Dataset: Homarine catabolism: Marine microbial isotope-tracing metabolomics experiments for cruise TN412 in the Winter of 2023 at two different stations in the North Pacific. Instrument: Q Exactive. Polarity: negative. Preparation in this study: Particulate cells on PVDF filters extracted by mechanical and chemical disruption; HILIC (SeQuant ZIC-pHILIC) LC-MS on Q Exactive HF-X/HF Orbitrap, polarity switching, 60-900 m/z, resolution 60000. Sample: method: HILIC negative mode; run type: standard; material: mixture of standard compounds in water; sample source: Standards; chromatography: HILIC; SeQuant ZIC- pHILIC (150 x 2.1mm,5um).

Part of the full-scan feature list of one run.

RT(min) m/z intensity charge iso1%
13.44 212.235 5.0e4 - -
13.46 172.957 4.7e4 - -
13.50 115.075 1.4e5 - -
13.50 134.046 7.3e4 - -
13.50 283.630 4.3e4 - -
13.52 238.949 1.0e5 - -
13.52 158.046 7.7e4 - -
13.52 239.105 4.0e4 - -
13.52 123.067 3.9e4 - -
13.53 156.942 1.4e5 - -
13.53 179.057 5.1e4 - -
13.53 107.037 5.0e4 - -
13.53 165.019 4.3e4 - -
13.53 271.105 4.3e4 - -
13.55 122.035 3.2e5 - -
13.55 76.987 2.2e5 - -
13.55 169.051 5.3e4 - -
13.55 248.922 4.1e4 - -
13.58 61.001 3.1e5 - -
13.58 256.911 5.4e4 - -
13.61 338.896 4.0e4 - -
13.66 291.109 2.8e5 1 18
13.69 72.008 4.4e4 - -
13.71 174.940 4.5e4 - -
13.72 203.928 4.3e4 - -
13.72 191.975 4.1e4 - -
13.74 80.916 4.3e4 - -
13.75 245.914 5.5e4 - -
13.75 253.903 5.5e4 - -
13.77 265.910 6.1e4 - -
13.77 142.962 4.1e4 - -
13.78 76.990 2.6e5 - -
13.78 212.236 6.4e4 - -
13.78 94.040 4.9e4 - -
13.78 274.909 4.0e4 - -
13.80 133.013 2.0e5 - -
13.81 192.972 6.0e4 - -
13.83 71.013 1.6e5 - -
13.83 112.039 4.4e4 - -
13.84 79.029 4.5e4 - -
13.84 110.024 4.2e4 - -
13.88 134.016 7.8e4 - -
13.89 61.002 1.4e5 - -
13.89 61.027 6.5e4 - -
13.92 259.023 3.0e5 1 10
13.92 61.004 6.0e4 - -
13.97 61.017 2.3e5 - -
13.97 245.914 4.4e4 - -
13.98 214.933 8.5e4 - -
13.98 89.023 5.9e4 - -
13.98 237.089 5.0e4 - -
13.98 162.959 4.3e4 - -
14.01 280.906 7.6e4 - -
14.01 283.638 4.3e4 - -
14.01 165.041 3.9e4 - -
14.03 200.057 4.3e4 - -
14.05 61.017 4.0e5 - -
14.05 164.046 1.3e5 - -
14.05 155.036 4.5e4 - -
14.05 148.062 4.3e4 - -
14.05 146.054 4.1e4 - -
14.05 157.011 4.0e4 - -
14.05 211.074 3.9e4 - -
14.06 61.027 7.0e4 - -
14.06 148.112 4.1e4 - -
14.11 169.098 4.1e4 - -
14.12 290.119 5.9e4 - -
14.14 94.040 5.7e4 - -
14.14 271.105 3.9e4 - -
14.15 61.036 7.6e4 - -
14.20 256.911 4.0e4 - -
14.22 289.116 2.8e5 - -
14.23 214.081 1.7e5 - -
14.23 94.963 4.7e4 - -
14.30 61.017 2.4e5 - -
14.30 173.977 6.0e4 - -
14.30 338.896 5.8e4 - -
14.33 61.002 2.0e5 - -
14.34 108.056 1.4e5 - -
14.36 423.030 4.6e4 - -
14.39 124.059 6.6e4 - -
14.39 96.959 5.3e4 - -
14.39 78.918 4.0e4 - -
14.42 61.004 4.3e4 - -
14.44 113.035 1.8e5 - -
14.44 265.910 6.6e4 - -
14.44 163.070 5.6e4 - -
14.44 181.072 5.6e4 - -
14.44 87.019 5.0e4 - -
14.44 188.082 4.4e4 - -
14.45 200.094 1.6e5 - -
14.45 193.073 1.3e5 - -
14.45 153.030 7.5e4 - -
14.45 187.073 7.1e4 - -
14.45 125.054 4.2e4 - -
14.47 156.056 1.7e5 - -
14.47 153.066 6.1e4 - -
14.47 122.054 5.6e4 - -
14.47 170.072 5.4e4 - -
14.47 217.084 4.8e4 - -
14.47 189.041 4.2e4 - -
14.48 100.984 1.5e5 - -
14.50 211.062 4.5e4 - -
14.50 251.105 4.5e4 - -
14.51 239.105 8.8e4 - -
14.51 224.094 8.2e4 - -
14.51 96.019 7.0e4 - -
14.51 134.059 4.7e4 - -
14.53 189.078 3.9e5 - -
14.53 198.956 8.7e4 - -
14.53 172.070 7.4e4 - -
14.53 230.068 6.2e4 - -
14.53 211.912 6.0e4 - -
14.53 215.068 5.7e4 - -
14.53 234.099 5.5e4 - -
14.53 136.014 5.4e4 - -
14.53 126.019 5.2e4 - -
14.53 212.132 5.2e4 - -
14.53 187.098 5.1e4 - -
14.53 212.236 4.9e4 - -
14.53 152.034 4.4e4 - -
14.55 177.041 9.2e4 - -
14.56 114.019 1.9e5 - -
14.56 96.032 6.9e4 - -
14.56 191.975 6.1e4 - -
14.56 155.045 5.1e4 - -
14.58 73.016 1.8e5 - -
14.58 185.046 9.5e4 - -
14.58 187.081 5.3e4 - -
14.59 108.032 4.9e4 - -
14.61 135.030 1.9e5 - -
14.61 138.030 1.7e5 - -
14.61 191.093 1.3e5 - -
14.61 84.027 1.1e5 - -
14.61 97.003 9.5e4 - -
14.61 66.017 8.7e4 - -
14.61 85.040 8.5e4 - -
14.61 134.046 7.2e4 - -
14.61 80.024 6.6e4 - -
14.61 174.974 6.6e4 - -
14.61 182.056 6.3e4 - -
14.61 121.003 5.9e4 - -
14.62 154.061 1.1e5 - -
14.62 121.028 8.3e4 - -
14.62 124.014 6.9e4 - -
14.62 64.018 6.6e4 - -
14.62 87.019 6.3e4 - -
14.62 181.051 5.4e4 - -
14.62 106.016 5.3e4 - -
14.62 212.017 5.1e4 - -
14.62 206.068 4.7e4 - -
14.62 61.037 4.6e4 - -
14.62 190.081 4.2e4 - -
14.62 226.935 4.1e4 - -
14.64 256.947 7.0e4 - -
14.64 245.914 5.2e4 - -
14.66 100.998 4.9e4 - -
14.66 110.037 4.7e4 - -
14.67 226.073 8.5e4 - -
14.67 137.071 8.1e4 - -
14.67 269.116 7.5e4 - -
14.67 96.044 7.3e4 - -
14.67 128.034 6.9e4 - -
14.67 110.071 5.0e4 - -
14.67 105.032 4.0e4 - -
14.69 142.040 1.6e5 - -
14.69 109.051 5.7e4 - -
14.69 195.067 5.7e4 - -
14.69 141.020 4.9e4 - -
14.69 108.027 4.8e4 - -
14.70 173.046 2.6e5 - -
14.70 160.062 2.0e5 - -
14.70 119.060 1.9e5 - -
14.70 135.067 1.5e5 - -
14.70 230.105 1.0e5 - -
14.70 172.051 1.0e5 - -
14.70 148.062 9.4e4 - -
14.70 144.019 7.1e4 - -
14.70 129.045 5.9e4 - -
14.70 93.019 5.1e4 - -
14.72 116.024 4.0e5 - -
14.72 161.046 3.4e5 - -
14.72 89.013 3.3e5 - -
14.72 61.002 2.9e5 - -
14.72 190.073 2.6e5 - -
14.72 161.082 2.2e5 - -
14.72 174.067 1.9e5 - -
14.72 107.037 1.6e5 - -
14.72 188.057 1.6e5 - -
14.72 228.089 1.5e5 - -
14.72 196.062 1.5e5 - -
14.72 200.057 1.4e5 - -
14.72 203.057 1.4e5 - -
14.72 143.035 1.3e5 - -
14.72 146.054 1.3e5 - -
14.72 149.035 1.0e5 - -
14.72 132.039 9.6e4 - -
14.72 61.027 8.2e4 - -
14.72 188.954 8.2e4 - -
14.72 178.073 7.8e4 - -
